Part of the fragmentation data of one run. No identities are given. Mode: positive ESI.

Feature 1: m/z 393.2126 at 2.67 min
121.024 = 64
140.061 = 47
149.023 = 303
164.942 = 75
166.999 = 71
167.030 = 149
168.047 = 64
177.042 = 46
193.149 = 45
198.115 = 50
209.122 = 56
224.001 = 47
225.000 = 47
270.200 = 66
272.945 = 57
291.904 = 52
294.880 = 47
295.181 = 64
296.938 = 55
297.998 = 66
309.164 = 46
311.167 = 50
312.973 = 66
315.934 = 71
318.028 = 71
318.241 = 46
318.958 = 53
327.089 = 55
335.909 = 57
344.831 = 70
345.885 = 57
353.402 = 56
357.018 = 57
374.218 = 64
390.241 = 51
393.210 = 999

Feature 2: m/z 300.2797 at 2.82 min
140.143 = 51
146.057 = 16
153.093 = 18
153.120 = 17
155.112 = 21
161.095 = 16
162.970 = 45
171.135 = 16
211.205 = 17
219.995 = 20
220.100 = 26
221.109 = 28
222.108 = 107
223.111 = 29
226.196 = 18
240.236 = 17
241.986 = 16
243.021 = 19
248.176 = 16
253.070 = 16
260.992 = 17
261.146 = 19
263.086 = 20
263.734 = 22
264.234 = 18
288.067 = 17
300.277 = 999

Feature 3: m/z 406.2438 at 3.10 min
66.922 = 50
99.025 = 43
111.024 = 59
117.072 = 51
121.099 = 52
129.069 = 43
131.087 = 41
153.065 = 44
158.113 = 42
167.076 = 67
204.073 = 64
224.108 = 108
232.112 = 42
238.128 = 53
254.119 = 86
268.045 = 41
268.135 = 250
269.138 = 99
273.969 = 41
278.155 = 163
279.163 = 97
311.969 = 46
321.083 = 41
338.193 = 48
356.201 = 82
357.206 = 82
358.219 = 86
374.208 = 105
376.226 = 54
377.233 = 45
388.225 = 173
389.234 = 110
390.245 = 239
391.245 = 64
404.222 = 63
406.239 = 999

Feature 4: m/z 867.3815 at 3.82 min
158.018 = 59
167.106 = 67
226.948 = 64
384.861 = 69
389.081 = 59
437.211 = 133
438.191 = 66
449.508 = 47
453.165 = 999
454.172 = 247
455.165 = 195
456.165 = 217
457.417 = 59
458.115 = 72
465.849 = 61
471.355 = 55
535.787 = 59
589.114 = 78
611.279 = 55
742.903 = 58
744.683 = 70
787.006 = 62
792.112 = 55
800.008 = 69
809.062 = 56
829.886 = 61
851.026 = 67

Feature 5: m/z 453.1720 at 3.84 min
132.989 = 24
150.045 = 20
157.093 = 18
197.080 = 22
233.951 = 20
245.123 = 19
250.253 = 18
251.170 = 23
259.070 = 26
270.135 = 20
281.137 = 19
293.017 = 24
298.885 = 20
301.174 = 21
326.764 = 18
348.317 = 18
352.863 = 19
353.163 = 23
355.178 = 20
361.882 = 21
372.142 = 19
385.197 = 24
387.160 = 22
387.195 = 19
389.074 = 28
401.917 = 22
411.021 = 20
414.262 = 23
419.225 = 23
423.916 = 25
435.205 = 20
435.239 = 18
451.209 = 36
451.280 = 21
451.490 = 18
453.167 = 999

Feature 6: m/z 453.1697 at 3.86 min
133.081 = 58
135.002 = 70
159.038 = 55
210.939 = 54
224.908 = 56
228.146 = 56
241.880 = 59
244.783 = 56
277.174 = 72
285.143 = 71
310.818 = 55
315.145 = 58
321.862 = 50
322.962 = 54
334.156 = 51
346.059 = 56
346.155 = 52
355.182 = 55
359.252 = 55
365.077 = 51
372.914 = 55
377.974 = 58
397.794 = 54
399.241 = 51
405.861 = 64
407.085 = 66
409.212 = 59
413.255 = 54
414.260 = 58
418.818 = 60
432.275 = 60
438.917 = 60
450.270 = 52
451.097 = 56
451.210 = 70
453.167 = 999

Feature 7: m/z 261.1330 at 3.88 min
49.979 = 55
97.990 = 73
101.946 = 73
125.109 = 81
130.086 = 64
152.080 = 72
155.067 = 67
156.015 = 76
159.081 = 56
179.959 = 52
183.078 = 75
197.019 = 69
197.973 = 81
199.969 = 92
205.088 = 187
224.989 = 70
231.771 = 64
248.813 = 59
258.278 = 73
259.081 = 167
259.140 = 67
259.285 = 64
261.130 = 999

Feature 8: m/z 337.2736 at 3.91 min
99.986 = 58
133.100 = 67
140.075 = 64
147.028 = 70
150.094 = 61
179.015 = 52
179.960 = 59
199.114 = 94
205.078 = 100
206.077 = 74
208.059 = 54
218.884 = 65
224.896 = 56
231.144 = 64
257.972 = 55
258.138 = 56
260.134 = 64
261.031 = 55
261.147 = 198
262.145 = 56
272.870 = 52
273.044 = 62
275.197 = 55
282.909 = 67
293.890 = 64
295.019 = 74
295.186 = 67
295.212 = 64
300.881 = 71
303.940 = 67
308.115 = 71
309.223 = 73
335.180 = 140
335.206 = 88
337.271 = 999

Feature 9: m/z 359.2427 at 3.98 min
107.967 = 49
132.039 = 66
133.064 = 67
140.070 = 62
145.101 = 63
146.057 = 64
151.071 = 63
163.132 = 58
165.014 = 84
176.904 = 71
191.036 = 75
196.176 = 53
214.915 = 85
217.875 = 52
220.926 = 56
221.939 = 51
222.954 = 60
224.747 = 51
234.908 = 51
236.819 = 51
270.138 = 63
274.134 = 66
279.079 = 85
279.129 = 77
279.180 = 60
282.917 = 56
288.923 = 154
294.928 = 58
300.891 = 64
337.117 = 56
341.259 = 73
357.043 = 55
357.071 = 66
357.114 = 88
357.190 = 51
359.242 = 999

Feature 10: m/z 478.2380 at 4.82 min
157.084 = 52
200.901 = 58
207.072 = 55
250.184 = 54
275.051 = 85
280.187 = 68
285.953 = 62
292.921 = 79
295.153 = 70
301.129 = 52
323.123 = 74
323.227 = 74
342.897 = 61
363.262 = 51
379.934 = 57
380.051 = 51
380.089 = 50
387.403 = 70
403.219 = 51
413.260 = 57
413.329 = 77
419.156 = 50
425.458 = 54
429.289 = 62
433.899 = 64
438.534 = 50
453.141 = 58
454.442 = 50
460.871 = 50
478.233 = 999

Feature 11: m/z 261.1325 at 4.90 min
151.117 = 66
179.962 = 91
198.976 = 68
203.096 = 79
207.046 = 83
219.163 = 72
220.111 = 91
226.771 = 70
229.115 = 93
241.039 = 72
242.906 = 104
245.859 = 104
258.970 = 74
259.075 = 153
259.122 = 174
259.283 = 119
261.131 = 999

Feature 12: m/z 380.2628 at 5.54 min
58.036 = 696
127.073 = 624
209.119 = 999
232.070 = 785
249.086 = 713
249.856 = 946
251.104 = 731
253.098 = 785
263.144 = 696
269.059 = 767
270.069 = 642
271.149 = 731
281.113 = 803
283.119 = 892
287.078 = 874
289.006 = 731
293.146 = 749
293.200 = 678
305.851 = 678
313.172 = 696
315.180 = 749
317.259 = 874
332.302 = 963
336.386 = 785
341.184 = 946
345.074 = 678
354.229 = 642
378.156 = 553
378.260 = 821

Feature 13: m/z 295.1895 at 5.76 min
113.059 = 37
113.099 = 35
125.058 = 43
126.028 = 46
139.108 = 40
141.004 = 50
149.019 = 46
156.939 = 35
157.158 = 39
158.961 = 43
160.131 = 173
161.120 = 38
167.030 = 50
173.045 = 37
177.108 = 44
179.103 = 43
179.142 = 73
183.134 = 41
187.981 = 41
191.088 = 37
195.143 = 45
198.940 = 45
199.142 = 45
207.138 = 40
212.941 = 41
214.912 = 40
214.959 = 47
226.958 = 82
235.109 = 37
235.940 = 37
254.912 = 37
257.244 = 55
277.213 = 71
293.207 = 340
293.240 = 167
295.187 = 999

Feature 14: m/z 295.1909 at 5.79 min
91.053 = 38
115.961 = 30
118.080 = 43
123.084 = 33
139.033 = 32
142.134 = 46
149.019 = 65
156.134 = 39
158.962 = 62
159.115 = 39
160.129 = 124
161.130 = 60
173.131 = 32
179.145 = 29
207.129 = 37
210.991 = 39
214.919 = 63
215.020 = 33
219.091 = 29
221.802 = 29
226.956 = 24
234.771 = 29
248.032 = 48
251.202 = 30
254.896 = 41
257.084 = 41
257.245 = 33
259.207 = 30
277.216 = 100
279.231 = 24
287.854 = 37
291.825 = 35
292.193 = 29
293.212 = 167
293.245 = 31
295.187 = 999

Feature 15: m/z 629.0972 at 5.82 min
109.103 = 37
154.154 = 47
206.025 = 44
207.038 = 55
222.017 = 239
223.133 = 37
224.013 = 38
295.187 = 41
340.037 = 46
342.050 = 40
350.090 = 74
350.132 = 46
351.105 = 38
369.123 = 39
394.082 = 351
394.321 = 37
395.095 = 118
396.086 = 241
397.089 = 55
410.084 = 59
410.264 = 42
411.087 = 66
424.925 = 48
459.275 = 59
497.119 = 37
522.771 = 38
529.921 = 54
549.116 = 53
550.225 = 45
557.137 = 49
584.313 = 43
593.109 = 275
594.122 = 128
595.107 = 88
607.688 = 41
629.092 = 999

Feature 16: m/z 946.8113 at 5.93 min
158.965 = 59
172.059 = 61
183.989 = 118
185.998 = 64
255.953 = 63
297.998 = 63
316.015 = 81
353.991 = 66
390.965 = 70
408.947 = 129
410.949 = 219
412.949 = 301
414.807 = 71
444.918 = 147
446.916 = 152
447.904 = 108
448.920 = 125
449.921 = 99
450.919 = 86
451.912 = 113
452.914 = 69
480.898 = 209
481.901 = 60
482.897 = 708
483.905 = 114
484.894 = 999
485.894 = 264
486.889 = 321
487.048 = 58
487.900 = 69
488.884 = 142
489.883 = 104
684.311 = 69
754.766 = 59
793.369 = 73
944.008 = 95

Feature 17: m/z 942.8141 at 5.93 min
129.868 = 47
184.000 = 56
186.998 = 43
219.968 = 43
221.972 = 42
235.171 = 57
249.980 = 47
255.950 = 62
257.952 = 101
315.013 = 44
317.010 = 53
372.962 = 48
408.945 = 106
410.946 = 62
411.950 = 45
412.940 = 81
441.879 = 49
444.924 = 126
445.933 = 95
446.917 = 190
448.919 = 188
449.914 = 42
450.910 = 55
451.915 = 51
480.901 = 430
481.898 = 108
482.897 = 999
483.006 = 48
483.903 = 161
484.892 = 621
484.964 = 47
485.900 = 149
486.893 = 254
487.894 = 65
488.888 = 67
676.886 = 42

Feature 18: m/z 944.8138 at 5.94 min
408.945 = 79
410.941 = 100
412.943 = 54
446.916 = 125
448.914 = 64
480.900 = 456
481.904 = 77
482.897 = 999
483.898 = 223
484.894 = 888
485.897 = 148
486.892 = 383
487.898 = 48

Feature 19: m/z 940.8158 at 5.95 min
183.996 = 43
219.979 = 52
226.963 = 42
255.948 = 63
257.944 = 71
317.014 = 48
350.988 = 78
352.984 = 60
359.746 = 42
386.965 = 48
408.945 = 198
410.943 = 440
412.941 = 98
412.987 = 41
444.924 = 152
446.915 = 157
448.920 = 170
450.911 = 54
480.898 = 581
481.902 = 109
482.896 = 999
482.986 = 43
483.899 = 56
484.893 = 724
485.893 = 50
486.829 = 43
486.885 = 159
861.907 = 48

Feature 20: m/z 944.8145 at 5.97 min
408.944 = 47
410.944 = 96
412.941 = 68
444.926 = 49
446.917 = 122
448.915 = 74
480.900 = 411
481.903 = 94
482.897 = 999
483.900 = 162
484.894 = 871
485.897 = 156
486.889 = 405
487.892 = 55
488.889 = 73

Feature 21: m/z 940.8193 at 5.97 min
184.007 = 41
185.001 = 49
255.951 = 79
315.009 = 48
317.005 = 43
352.988 = 46
387.964 = 54
408.944 = 182
409.966 = 41
410.943 = 203
411.945 = 42
412.942 = 78
444.923 = 233
446.921 = 179
447.924 = 50
448.912 = 85
480.900 = 544
481.907 = 65
482.897 = 999
483.900 = 166
484.893 = 544
485.888 = 51
486.889 = 140
487.894 = 40

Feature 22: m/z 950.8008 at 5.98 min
183.998 = 147
184.997 = 174
189.088 = 88
191.144 = 90
201.030 = 90
226.954 = 90
260.211 = 88
303.354 = 94
315.006 = 88
317.013 = 102
319.008 = 86
373.022 = 90
374.962 = 111
386.041 = 104
390.956 = 158
408.954 = 86
410.943 = 264
412.950 = 160
413.944 = 127
445.934 = 100
446.928 = 137
448.915 = 192
450.907 = 211
452.906 = 88
482.899 = 291
483.888 = 149
484.893 = 999
485.905 = 383
486.890 = 790
487.040 = 113
487.894 = 217
488.893 = 539
489.890 = 164
490.885 = 188
875.187 = 131
879.655 = 113

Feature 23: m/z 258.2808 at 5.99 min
72.878 = 42
97.100 = 34
97.992 = 51
109.105 = 53
113.061 = 49
117.053 = 49
121.099 = 35
133.081 = 38
159.136 = 75
164.927 = 42
165.165 = 36
166.174 = 47
177.814 = 35
187.066 = 44
189.166 = 32
194.977 = 41
198.155 = 40
206.872 = 38
207.904 = 42
213.933 = 48
214.915 = 38
217.925 = 48
219.049 = 41
228.895 = 51
256.263 = 145
256.296 = 108
258.279 = 999

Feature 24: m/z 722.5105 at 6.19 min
129.983 = 599
133.990 = 707
136.134 = 661
147.076 = 707
158.968 = 754
214.122 = 707
216.093 = 630
226.953 = 769
247.203 = 707
250.181 = 677
282.956 = 769
291.224 = 661
301.179 = 876
301.213 = 692
303.143 = 554
310.927 = 999
326.068 = 599
339.240 = 615
354.215 = 615
364.085 = 615
429.256 = 907
441.306 = 738
447.074 = 722
486.342 = 599
539.254 = 661
576.297 = 646
586.750 = 599
598.748 = 615
631.731 = 677
658.016 = 677
667.202 = 538
690.636 = 538
705.463 = 384
706.493 = 769
719.393 = 584
720.368 = 799

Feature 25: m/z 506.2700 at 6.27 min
54.065 = 771
136.110 = 841
148.070 = 771
149.076 = 841
161.060 = 806
164.109 = 999
166.087 = 701
178.119 = 894
186.910 = 666
188.060 = 719
192.108 = 719
193.099 = 754
201.056 = 806
211.110 = 894
216.921 = 736
220.929 = 806
237.017 = 841
262.096 = 683
262.925 = 648
302.879 = 719
314.308 = 666
315.103 = 736
329.115 = 683
352.254 = 719
369.180 = 631
407.201 = 648
434.238 = 754
441.059 = 841
454.228 = 859
482.215 = 719
503.355 = 754
504.367 = 508

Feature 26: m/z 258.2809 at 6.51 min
53.076 = 74
109.099 = 81
110.011 = 120
133.100 = 63
145.012 = 77
147.107 = 95
158.930 = 74
162.975 = 92
168.848 = 72
170.952 = 77
188.080 = 63
189.083 = 79
189.160 = 127
192.069 = 62
199.176 = 74
207.175 = 77
211.202 = 63
217.074 = 86
218.913 = 65
222.135 = 88
236.913 = 95
237.109 = 67
239.146 = 86
256.260 = 187
258.278 = 999

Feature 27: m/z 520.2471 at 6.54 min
152.080 = 57
182.115 = 50
241.095 = 38
245.070 = 46
288.081 = 47
308.199 = 41
315.177 = 36
356.861 = 37
357.252 = 40
360.967 = 45
363.182 = 38
383.266 = 41
398.247 = 36
411.288 = 49
414.273 = 44
417.735 = 51
430.825 = 58
432.218 = 52
433.953 = 37
437.168 = 44
440.028 = 40
449.016 = 47
460.197 = 36
464.331 = 63
476.582 = 41
481.163 = 45
485.293 = 44
500.809 = 45
501.174 = 36
503.295 = 75
505.461 = 38
517.334 = 53
518.253 = 54
518.309 = 39
518.375 = 37
520.243 = 999

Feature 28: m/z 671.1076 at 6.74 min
128.058 = 54
133.088 = 56
166.030 = 51
182.026 = 62
183.026 = 55
206.028 = 50
226.947 = 87
243.942 = 55
262.909 = 61
264.031 = 263
266.033 = 63
287.160 = 77
293.150 = 62
329.285 = 58
343.041 = 55
393.109 = 52
393.898 = 50
394.086 = 185
395.087 = 82
396.081 = 154
462.552 = 50
508.337 = 55
534.867 = 51
580.936 = 62
591.174 = 54
593.120 = 50
603.833 = 51
635.120 = 319
636.130 = 162
637.122 = 241
639.121 = 72
645.714 = 50
655.960 = 65
668.446 = 52
669.295 = 79
671.103 = 999

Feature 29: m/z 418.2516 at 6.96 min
149.018 = 11
149.040 = 10
159.862 = 7
229.199 = 11
237.769 = 8
255.084 = 14
280.904 = 12
283.874 = 8
288.196 = 9
288.940 = 9
295.190 = 8
306.852 = 9
307.871 = 8
326.218 = 8
333.160 = 8
339.185 = 8
349.176 = 8
350.182 = 8
351.251 = 8
356.718 = 12
356.921 = 12
357.214 = 8
361.095 = 9
364.287 = 7
368.229 = 10
371.214 = 8
387.259 = 11
409.184 = 9
411.333 = 12
416.219 = 12
416.269 = 8
418.247 = 999

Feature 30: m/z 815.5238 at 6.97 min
418.246 = 999
419.250 = 231
420.243 = 362
421.247 = 83
815.518 = 113

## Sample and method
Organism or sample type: Cyanobacteria
Acquired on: maXis
Preparation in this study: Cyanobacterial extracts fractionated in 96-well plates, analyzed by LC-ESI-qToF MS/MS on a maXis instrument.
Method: LC-ESI-qToF MS/MS, maXis
Data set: Cyanobacteria
